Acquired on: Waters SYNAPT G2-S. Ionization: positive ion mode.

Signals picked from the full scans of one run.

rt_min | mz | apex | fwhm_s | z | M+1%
6.80 | 1039.526 | 1.1e3 | 8 | - | -
6.80 | 1036.568 | 6.7e2 | 13 | - | -
6.80 | 144.992 | 6.3e2 | 11 | - | -
6.80 | 1168.883 | 6.0e2 | 21 | - | -
6.82 | 1166.260 | 1.5e3 | 15 | - | -
6.82 | 1040.737 | 1.2e3 | 14 | - | -
6.82 | 1039.670 | 1.1e3 | 9 | - | -
6.84 | 1181.704 | 8.5e3 | 5 | - | -
6.84 | 1166.129 | 8.4e3 | 6 | - | -
6.84 | 1181.907 | 6.4e3 | 4 | - | -
6.84 | 936.414 | 1.0e3 | 18 | - | -
6.84 | 1037.121 | 7.0e2 | 8 | - | -
6.86 | 1040.561 | 1.2e3 | 16 | - | -
6.87 | 1169.946 | 1.6e3 | 5 | - | -
6.87 | 1112.551 | 1.4e3 | 15 | - | -
6.89 | 1097.722 | 2.3e3 | 8 | - | -
6.89 | 985.852 | 1.0e3 | 15 | - | -
6.89 | 1165.945 | 6.7e2 | 8 | - | -
6.89 | 1170.471 | 6.2e2 | 7 | - | -
6.91 | 1098.011 | 1.2e3 | 6 | - | -
6.91 | 1169.509 | 9.9e2 | 14 | - | -
6.91 | 1100.245 | 9.2e2 | 11 | - | -
6.91 | 1040.418 | 7.8e2 | 8 | - | -
6.92 | 1050.522 | 7.9e2 | 7 | - | -
6.94 | 1097.905 | 2.5e3 | 6 | - | -
6.94 | 1039.342 | 1.6e3 | 4 | - | -
6.94 | 1166.006 | 1.1e3 | 14 | - | -
6.94 | 1120.779 | 5.4e2 | 7 | - | -
6.96 | 1101.549 | 1.7e3 | 6 | - | -
6.96 | 1101.355 | 1.3e3 | 8 | - | -
6.96 | 1181.509 | 1.1e3 | 8 | - | -
6.96 | 1097.482 | 9.8e2 | 11 | - | -
6.96 | 985.593 | 8.0e2 | 6 | - | -
6.96 | 1181.530 | 7.8e2 | 14 | - | -
6.96 | 1170.699 | 7.3e2 | 7 | - | -
6.96 | 985.385 | 5.1e2 | 11 | - | -
6.98 | 1036.681 | 1.1e3 | 10 | - | -
6.98 | 1112.193 | 1.1e3 | 10 | - | -
6.98 | 984.965 | 9.9e2 | 7 | - | -
6.99 | 221.152 | 5.0e3 | 7 | - | -
6.99 | 332.153 | 2.3e3 | 7 | - | -
6.99 | 1040.282 | 9.0e2 | 8 | - | -
6.99 | 1169.324 | 8.6e2 | 11 | - | -
6.99 | 165.128 | 8.4e2 | 6 | - | -
7.02 | 285.076 | 2.0e3 | 4 | - | -
7.02 | 1166.140 | 1.3e3 | 11 | - | -
7.02 | 1117.489 | 9.0e2 | 8 | - | -
7.02 | 308.208 | 4.7e2 | 13 | - | -
7.02 | 1120.490 | 4.1e2 | 8 | - | -
7.04 | 1166.077 | 1.2e3 | 4 | - | -
7.04 | 1100.673 | 7.3e2 | 11 | - | -
7.04 | 123.044 | 7.0e2 | 4 | - | -
7.04 | 1036.617 | 7.0e2 | 9 | - | -
7.06 | 1050.686 | 7.6e2 | 16 | - | -
7.06 | 257.118 | 6.7e2 | 6 | - | -
7.06 | 1166.573 | 5.6e2 | 8 | - | -
7.07 | 1112.143 | 9.0e2 | 7 | - | -
7.07 | 1101.422 | 8.8e2 | 7 | - | -
7.07 | 1181.963 | 7.7e2 | 7 | - | -
7.07 | 1183.523 | 4.0e2 | 11 | - | -
7.09 | 1036.840 | 1.0e3 | 7 | - | -
7.09 | 1040.007 | 7.7e2 | 7 | 2 | 141
7.09 | 1170.394 | 7.3e2 | 11 | - | -
7.09 | 144.992 | 6.1e2 | 33 | - | -
7.11 | 1166.350 | 8.3e2 | 7 | - | -
7.11 | 1036.959 | 6.5e2 | 13 | - | -
7.11 | 323.184 | 4.4e2 | 8 | - | -
7.12 | 1170.268 | 1.2e3 | 6 | - | -
7.12 | 1040.470 | 8.1e2 | 7 | - | -
7.12 | 1097.898 | 6.2e2 | 4 | - | -
7.12 | 982.424 | 5.3e2 | 9 | - | -
7.14 | 1039.506 | 8.9e2 | 6 | - | -
7.14 | 1170.580 | 6.5e2 | 7 | - | -
7.14 | 1166.198 | 6.4e2 | 8 | - | -
7.16 | 1101.542 | 8.3e2 | 6 | - | -
7.19 | 376.259 | 7.8e3 | 3 | 1 | 26
7.21 | 1112.375 | 1.1e3 | 4 | - | -
7.21 | 423.235 | 7.4e2 | 10 | - | -
7.24 | 330.173 | 4.7e2 | 10 | - | -
7.29 | 368.151 | 6.1e3 | 8 | 1 | 24
7.29 | 384.117 | 3.6e3 | 8 | 1 | 19
7.29 | 390.132 | 1.2e3 | 9 | 1 | 18
7.29 | 444.147 | 6.7e2 | 9 | - | -
7.29 | 402.087 | 5.9e2 | 8 | - | -
7.29 | 729.274 | 4.8e2 | 5 | - | -
7.31 | 221.154 | 7.2e2 | 5 | - | -
7.31 | 406.106 | 5.8e2 | 9 | - | -
7.31 | 713.310 | 3.6e2 | 6 | - | -
7.34 | 357.206 | 1.7e3 | 6 | - | -
7.34 | 336.250 | 7.1e2 | 5 | - | -
7.41 | 119.086 | 1.5e3 | 3 | - | -
7.43 | 275.092 | 5.3e2 | 23 | - | -
7.44 | 219.138 | 9.4e2 | 8 | - | -
7.48 | 337.201 | 5.7e2 | 4 | - | -
7.51 | 268.264 | 7.6e3 | 5 | - | -
7.51 | 350.254 | 8.7e2 | 26 | - | -
7.51 | 337.235 | 6.8e2 | 5 | 1 | 27
7.51 | 207.139 | 4.2e2 | 5 | - | -
7.56 | 149.060 | 2.1e3 | 4 | - | -
7.56 | 346.311 | 1.1e3 | 6 | - | -
7.56 | 105.034 | 4.6e2 | 7 | - | -
7.58 | 323.162 | 4.5e2 | 11 | - | -
7.58 | 249.183 | 3.6e2 | 3 | - | -
7.59 | 307.188 | 1.4e3 | 9 | 1 | 28
7.59 | 435.198 | 1.4e3 | 3 | 1 | 24
7.61 | 229.086 | 6.7e2 | 4 | - | -
7.61 | 266.209 | 6.3e2 | 3 | - | -
7.63 | 175.133 | 6.8e3 | 3 | - | -
7.63 | 103.076 | 6.1e3 | 3 | - | -
7.63 | 359.240 | 2.4e3 | 3 | - | -
7.63 | 375.214 | 1.4e3 | 3 | - | -
7.63 | 337.256 | 4.0e2 | 6 | - | -
7.66 | 228.269 | 4.9e2 | 4 | - | -
7.66 | 972.484 | 4.7e2 | 24 | 1 | 52
7.71 | 212.238 | 1.0e3 | 3 | - | -
7.73 | 242.284 | 5.5e2 | 4 | - | -
7.73 | 732.550 | 3.9e2 | 6 | 1 | 61
7.75 | 334.236 | 7.5e2 | 12 | - | -
7.76 | 823.313 | 3.1e3 | 3 | 1 | 43
7.76 | 818.358 | 1.9e3 | 3 | 1 | 45
7.76 | 357.168 | 6.7e2 | 18 | 1 | 34
7.76 | 840.284 | 4.8e2 | 6 | - | -
7.83 | 355.263 | 8.9e2 | 9 | 1 | 27
7.83 | 297.144 | 3.7e2 | 6 | - | -
7.84 | 184.074 | 9.3e2 | 5 | - | -
7.88 | 373.275 | 4.1e2 | 12 | - | -
7.90 | 568.339 | 2.0e3 | 7 | - | -
7.90 | 355.286 | 5.7e2 | 8 | - | -
7.91 | 516.245 | 5.2e2 | 6 | - | -
7.93 | 478.293 | 8.1e3 | 3 | - | -
7.93 | 212.237 | 1.2e3 | 4 | - | -
7.93 | 314.284 | 9.4e2 | 4 | - | -
7.93 | 790.588 | 7.7e2 | 4 | - | -
7.93 | 974.492 | 7.3e2 | 28 | 1 | 50
7.95 | 542.322 | 6.1e3 | 5 | - | -
7.95 | 289.155 | 3.4e3 | 3 | - | -
7.95 | 972.477 | 5.2e2 | 32 | 1 | 33
7.95 | 401.236 | 4.0e2 | 17 | - | -
7.96 | 374.342 | 4.2e2 | 13 | - | -
7.98 | 365.136 | 2.2e3 | 5 | 1 | 21
7.98 | 241.217 | 3.9e2 | 4 | - | -
8.00 | 287.199 | 5.2e2 | 7 | - | -
8.02 | 596.333 | 4.3e3 | 3 | - | -
8.02 | 212.237 | 1.4e3 | 4 | - | -
8.02 | 555.290 | 9.2e2 | 5 | - | -
8.02 | 413.266 | 9.2e2 | 5 | 1 | 27
8.02 | 119.086 | 5.3e2 | 5 | - | -
8.02 | 397.163 | 3.8e2 | 18 | - | -
8.02 | 139.988 | 3.7e2 | 4 | - | -
8.05 | 468.346 | 8.9e2 | 9 | 1 | 37
8.07 | 296.294 | 2.2e3 | 8 | - | -
8.07 | 184.074 | 7.6e2 | 7 | - | -
8.07 | 462.293 | 6.0e2 | 6 | - | -
8.10 | 314.343 | 1.8e3 | 4 | - | -
8.10 | 413.136 | 7.5e2 | 12 | - | -
8.10 | 277.216 | 5.9e2 | 6 | - | -
8.11 | 381.109 | 2.4e3 | 6 | - | -
8.11 | 163.076 | 9.7e2 | 6 | - | -
8.11 | 105.034 | 6.6e2 | 5 | - | -
8.13 | 608.404 | 1.3e3 | 3 | - | -
8.13 | 335.220 | 1.2e3 | 9 | - | -
8.13 | 609.377 | 7.0e2 | 3 | - | -
8.13 | 351.195 | 5.8e2 | 8 | - | -
8.15 | 283.263 | 3.9e3 | 4 | - | -
8.15 | 269.208 | 1.2e3 | 3 | - | -
8.15 | 528.410 | 7.3e2 | 3 | - | -
8.15 | 565.353 | 6.7e2 | 6 | - | -
8.15 | 282.278 | 4.6e2 | 8 | - | -
8.15 | 329.210 | 3.9e2 | 10 | - | -
8.16 | 688.483 | 6.6e3 | 8 | 1 | 38
8.16 | 732.510 | 4.6e3 | 7 | 1 | 37
8.16 | 286.311 | 2.7e3 | 4 | 1 | 19
8.16 | 776.536 | 2.4e3 | 7 | 1 | 39
8.16 | 429.282 | 2.1e3 | 6 | 1 | 22
8.16 | 484.385 | 9.2e2 | 3 | - | -
8.16 | 313.272 | 9.1e2 | 4 | - | -
8.16 | 440.359 | 8.0e2 | 4 | - | -
8.16 | 671.460 | 5.6e2 | 8 | 1 | 28
8.16 | 423.330 | 5.3e2 | 3 | - | -
8.16 | 864.587 | 5.1e2 | 6 | 1 | 51
8.16 | 263.235 | 4.3e2 | 6 | - | -
8.18 | 395.206 | 6.6e3 | 3 | - | -
8.18 | 473.308 | 5.6e3 | 5 | 1 | 36
8.18 | 489.282 | 2.2e3 | 5 | 1 | 25
8.18 | 733.511 | 1.8e3 | 8 | 1 | 21
8.18 | 451.326 | 1.7e3 | 4 | 1 | 18
8.18 | 665.387 | 1.5e3 | 7 | 1 | 50
8.18 | 820.563 | 1.2e3 | 5 | 1 | 35
8.18 | 184.074 | 1.1e3 | 3 | - | -
8.18 | 225.112 | 9.3e2 | 3 | - | -
8.18 | 445.258 | 6.5e2 | 11 | - | -
8.18 | 753.437 | 5.1e2 | 8 | 1 | 49
8.18 | 353.232 | 3.9e2 | 4 | - | -
8.20 | 227.201 | 6.4e3 | 8 | 1 | 12
8.20 | 522.355 | 1.6e3 | 3 | - | -
8.20 | 627.430 | 1.2e3 | 7 | 1 | 44
8.20 | 649.413 | 1.1e3 | 7 | 1 | 26
8.20 | 709.411 | 9.2e2 | 7 | 1 | 23
8.20 | 693.438 | 5.2e2 | 7 | - | -
8.22 | 517.334 | 8.9e3 | 4 | 1 | 30
